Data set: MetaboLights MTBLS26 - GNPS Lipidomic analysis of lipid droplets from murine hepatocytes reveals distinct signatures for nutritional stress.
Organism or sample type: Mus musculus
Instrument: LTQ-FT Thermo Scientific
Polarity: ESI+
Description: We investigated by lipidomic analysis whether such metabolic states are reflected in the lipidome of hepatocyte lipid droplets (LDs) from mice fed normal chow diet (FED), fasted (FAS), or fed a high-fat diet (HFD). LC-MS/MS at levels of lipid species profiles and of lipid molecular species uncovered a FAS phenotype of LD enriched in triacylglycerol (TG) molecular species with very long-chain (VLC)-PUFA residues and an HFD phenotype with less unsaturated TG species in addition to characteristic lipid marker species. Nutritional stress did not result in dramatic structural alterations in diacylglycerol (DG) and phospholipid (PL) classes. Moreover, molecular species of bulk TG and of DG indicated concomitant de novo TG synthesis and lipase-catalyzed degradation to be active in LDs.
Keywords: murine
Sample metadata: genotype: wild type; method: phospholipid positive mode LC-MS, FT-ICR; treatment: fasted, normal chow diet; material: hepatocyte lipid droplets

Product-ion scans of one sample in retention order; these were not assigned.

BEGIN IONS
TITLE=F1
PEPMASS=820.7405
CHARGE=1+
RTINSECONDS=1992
263.2630 26
285.2862 34
521.3801 333
522.4869 41
523.4316 580
547.3949 999
548.2160 29
549.3599 447
551.4677 32
575.3531 823
576.1906 58
577.4944 242
603.4033 112
803.6270 179
END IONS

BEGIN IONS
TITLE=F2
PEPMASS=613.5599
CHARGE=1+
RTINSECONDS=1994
313.2132 520
314.3147 370
339.1659 345
355.0669 363
356.1413 789
357.1333 997
358.0668 999
438.4533 258
452.7157 220
544.7169 260
577.8874 263
578.5199 522
595.3400 349
596.0179 349
END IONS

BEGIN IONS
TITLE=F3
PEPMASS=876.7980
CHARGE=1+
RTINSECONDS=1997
575.3621 100
576.4156 170
577.4318 999
578.4234 99
579.3519 154
601.4207 50
602.4960 312
603.4465 815
604.4026 30
605.5602 31
841.1857 26
841.8059 57
859.6066 653
860.2024 20
END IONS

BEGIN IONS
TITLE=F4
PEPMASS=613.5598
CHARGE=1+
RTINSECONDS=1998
282.0147 123
313.3030 640
339.2453 130
340.2797 391
355.0340 386
356.0508 343
357.1505 992
358.1621 999
373.7191 122
424.4360 109
480.2410 150
578.6323 668
595.3781 411
596.2677 237
END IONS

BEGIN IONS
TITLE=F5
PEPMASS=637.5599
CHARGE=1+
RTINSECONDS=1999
289.2368 24
337.3016 96
338.3147 40
339.2583 129
340.2704 83
366.1741 47
420.2764 59
442.9644 30
462.4618 37
522.6812 29
568.7294 94
597.7646 26
602.4323 999
620.4721 564
END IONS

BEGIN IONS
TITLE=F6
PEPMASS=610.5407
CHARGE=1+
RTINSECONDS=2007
267.0487 67
281.0917 30
311.3358 32
313.3255 370
337.3344 166
339.3555 17
354.9723 999
370.8518 28
415.0416 18
463.1985 18
575.4969 348
576.9965 17
592.8280 104
593.4656 59
END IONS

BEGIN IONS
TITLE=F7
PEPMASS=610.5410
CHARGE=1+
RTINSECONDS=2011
221.0766 106
267.0384 40
281.1024 108
311.3446 54
313.2116 522
337.3286 164
339.1752 32
355.0206 999
370.9847 57
434.9709 19
491.3381 21
575.4788 397
576.9127 20
593.2184 148
END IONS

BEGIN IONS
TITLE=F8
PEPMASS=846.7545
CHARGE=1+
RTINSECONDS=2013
313.2509 27
547.3347 249
548.2496 28
549.3857 637
551.5028 30
572.7854 23
573.4261 999
574.3576 33
575.3919 838
577.4811 159
601.3724 313
603.5543 38
811.5412 150
829.5561 825
END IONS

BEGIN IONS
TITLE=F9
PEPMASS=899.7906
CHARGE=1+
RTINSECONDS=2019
261.2781 27
342.1731 17
577.8159 14
578.3648 28
599.4606 90
600.5439 239
601.5149 165
602.4467 390
604.8165 17
626.5824 21
763.8632 21
784.7410 30
864.6038 125
882.6218 999
END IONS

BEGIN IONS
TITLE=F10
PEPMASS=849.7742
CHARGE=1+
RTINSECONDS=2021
263.1929 11
313.2711 27
549.4024 128
550.4269 155
551.4786 231
552.4440 288
575.4333 553
576.4068 999
577.5209 101
578.4856 189
603.4327 26
604.5341 20
814.6220 16
832.5053 111
END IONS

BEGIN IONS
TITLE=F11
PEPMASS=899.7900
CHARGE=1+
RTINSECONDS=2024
337.2762 27
338.9973 24
578.5790 26
599.4681 137
600.4334 300
601.4474 158
602.5749 387
603.8366 35
615.4047 17
633.4708 27
756.2234 12
798.6872 12
864.7486 117
882.6030 999
END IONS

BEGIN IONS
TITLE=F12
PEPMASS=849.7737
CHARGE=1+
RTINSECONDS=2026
263.2385 19
313.2836 27
548.4011 11
549.4528 92
550.4197 198
551.4542 190
552.4468 310
575.4649 503
576.4465 999
577.4468 112
578.4673 224
603.5269 19
604.4187 40
832.5927 143
END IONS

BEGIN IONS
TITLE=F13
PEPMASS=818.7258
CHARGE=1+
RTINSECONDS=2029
313.2355 27
521.3173 259
523.4918 507
546.5746 38
547.3890 999
549.4099 397
551.4880 35
574.8911 34
575.4225 727
576.4402 37
577.4449 248
603.6008 45
785.3953 43
803.4863 138
END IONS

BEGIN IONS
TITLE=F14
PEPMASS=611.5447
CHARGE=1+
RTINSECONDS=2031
221.1608 56
222.1461 51
281.1230 70
282.1248 76
313.2649 156
314.2804 152
338.2419 156
355.0118 619
355.9930 999
371.0123 61
372.0312 80
576.4716 280
593.4957 65
594.2950 110
END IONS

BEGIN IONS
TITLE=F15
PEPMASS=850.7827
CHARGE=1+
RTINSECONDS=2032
313.2353 13
549.4348 24
550.4233 48
551.3945 335
552.4868 85
553.5682 63
575.4402 49
576.4816 237
577.4572 999
578.5189 71
579.5995 43
605.6766 20
833.5633 103
END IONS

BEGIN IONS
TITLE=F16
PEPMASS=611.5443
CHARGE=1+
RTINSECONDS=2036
221.2422 47
267.0826 55
268.1400 42
281.0934 48
282.0910 30
313.2657 92
314.3826 55
338.3926 54
354.9848 682
355.9644 999
371.6937 43
542.7375 51
576.4760 160
593.7510 39
END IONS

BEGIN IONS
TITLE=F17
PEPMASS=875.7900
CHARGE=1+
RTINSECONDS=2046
574.4830 24
575.4498 288
576.4395 530
577.4454 285
578.4401 419
601.4619 373
602.4717 939
603.4961 18
604.5013 41
840.0037 14
840.5764 130
857.2019 22
857.8798 79
858.6127 999
END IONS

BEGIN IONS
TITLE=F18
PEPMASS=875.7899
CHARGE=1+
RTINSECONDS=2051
313.3598 32
545.5164 15
575.4879 352
576.4803 640
577.4853 240
578.4260 419
600.8619 15
601.4482 368
602.5482 859
603.5211 33
604.4146 57
840.5790 134
857.7532 32
858.6035 999
END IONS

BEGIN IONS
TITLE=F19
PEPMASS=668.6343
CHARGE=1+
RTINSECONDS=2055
367.2174 82
369.2567 999
395.2354 866
397.3060 222
423.3560 77
453.4315 87
479.4375 131
493.4232 202
507.4799 56
549.3773 174
577.4601 269
633.4188 73
651.0905 295
651.7158 114
END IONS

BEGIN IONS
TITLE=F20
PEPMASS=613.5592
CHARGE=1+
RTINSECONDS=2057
221.1357 159
313.0652 313
314.3018 757
339.3841 610
340.1713 243
342.4159 125
354.9593 795
355.8897 971
357.0985 999
358.0774 869
367.4322 310
452.5409 126
578.5242 886
595.7569 479
END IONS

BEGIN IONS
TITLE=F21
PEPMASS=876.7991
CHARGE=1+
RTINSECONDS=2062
575.4120 82
576.4540 166
577.4485 999
578.5527 149
579.4352 196
601.5510 40
602.4879 221
603.5240 810
604.4661 21
605.6721 21
841.6260 70
858.6037 25
859.5831 580
860.3013 11
END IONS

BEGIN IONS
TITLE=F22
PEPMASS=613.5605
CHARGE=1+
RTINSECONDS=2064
313.1261 188
339.3395 473
340.3191 72
355.1558 228
356.0573 326
357.0258 999
358.1159 443
374.0426 48
452.5273 112
466.3607 102
494.5781 108
503.4373 72
578.4213 378
596.4172 236
END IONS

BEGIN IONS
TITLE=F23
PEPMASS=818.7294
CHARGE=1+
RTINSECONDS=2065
263.2650 45
521.3638 361
523.4217 550
547.3713 999
549.4580 350
551.3810 48
574.8676 61
575.3939 809
576.4453 50
577.4548 211
602.6674 32
603.4888 100
785.7370 44
803.6048 176
END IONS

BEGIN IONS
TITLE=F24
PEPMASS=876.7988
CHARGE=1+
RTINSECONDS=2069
574.3356 11
575.5040 91
576.4426 173
577.4374 999
578.4634 125
579.5571 196
601.5532 59
602.5023 288
603.4470 772
604.5538 10
605.4585 13
841.6530 48
858.7295 18
859.5602 651
END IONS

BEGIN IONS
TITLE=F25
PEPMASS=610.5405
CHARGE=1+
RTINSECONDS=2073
221.0173 64
263.3121 18
267.0221 78
281.0978 51
311.2287 18
313.2953 258
337.3202 137
354.9720 999
370.9628 66
415.1870 23
489.0127 26
575.3950 311
592.9586 102
593.5484 87
END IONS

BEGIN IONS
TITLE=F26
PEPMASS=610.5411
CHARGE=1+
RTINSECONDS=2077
221.0842 73
267.0244 56
280.9885 111
311.2103 22
313.2483 303
337.2860 138
339.1723 36
354.9541 999
356.0680 14
370.8638 71
449.4870 16
489.0230 26
575.4212 432
593.1290 143
END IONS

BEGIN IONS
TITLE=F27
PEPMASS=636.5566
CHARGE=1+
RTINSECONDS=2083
313.1435 14
337.3312 155
339.3310 324
341.1824 26
365.3697 29
393.4119 12
517.3826 28
565.8575 11
601.4498 999
618.5406 18
619.3821 897
END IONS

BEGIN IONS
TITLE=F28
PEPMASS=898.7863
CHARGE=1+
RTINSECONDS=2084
264.9211 13
339.2260 12
527.5445 12
543.6198 13
575.4515 11
577.5667 36
599.4172 411
601.4525 551
603.5855 49
625.3536 14
783.5575 22
814.6392 12
863.5217 50
881.6116 999
END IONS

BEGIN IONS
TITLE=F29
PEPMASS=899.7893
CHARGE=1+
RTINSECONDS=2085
526.7722 13
546.4156 11
578.6372 24
599.4249 133
600.1051 96
600.6053 328
601.4541 129
602.3878 216
604.2123 68
713.4983 12
864.6205 116
881.5408 21
882.6429 999
883.2930 21
END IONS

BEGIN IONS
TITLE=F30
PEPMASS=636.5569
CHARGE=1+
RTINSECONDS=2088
336.8235 16
337.3325 110
339.3106 259
341.1388 12
393.2365 14
395.1830 20
479.5544 19
568.2682 15
569.0892 22
601.5620 999
607.6725 16
618.7320 28
619.4100 564
622.2214 12
END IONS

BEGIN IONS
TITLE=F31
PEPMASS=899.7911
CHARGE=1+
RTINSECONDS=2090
287.3106 10
330.6724 11
559.7838 12
577.4512 33
578.4085 29
599.2267 108
599.8304 30
600.5904 315
601.6849 134
602.4389 337
603.7780 15
606.2773 36
864.7108 150
882.6847 999
END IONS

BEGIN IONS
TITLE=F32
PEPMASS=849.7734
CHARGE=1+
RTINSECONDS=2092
313.2216 23
314.3798 20
549.3903 137
550.4131 204
551.3651 213
552.4443 298
575.4390 586
576.4254 999
577.4438 125
578.4338 237
603.5380 17
604.4522 53
831.2953 20
832.4567 130
END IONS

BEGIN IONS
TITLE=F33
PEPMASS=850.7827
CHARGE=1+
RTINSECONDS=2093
549.5452 14
550.4266 36
551.4543 379
552.4720 73
553.4188 74
575.4606 47
576.4603 254
577.4537 999
578.5293 31
579.4988 43
604.5460 10
605.5256 14
833.4439 152
END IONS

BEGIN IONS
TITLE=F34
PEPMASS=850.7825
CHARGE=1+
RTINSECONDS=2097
549.4595 24
550.3635 28
551.4292 326
552.4642 83
553.4135 56
575.5045 75
576.4469 237
577.4612 999
578.4618 30
579.5585 36
833.3513 102
END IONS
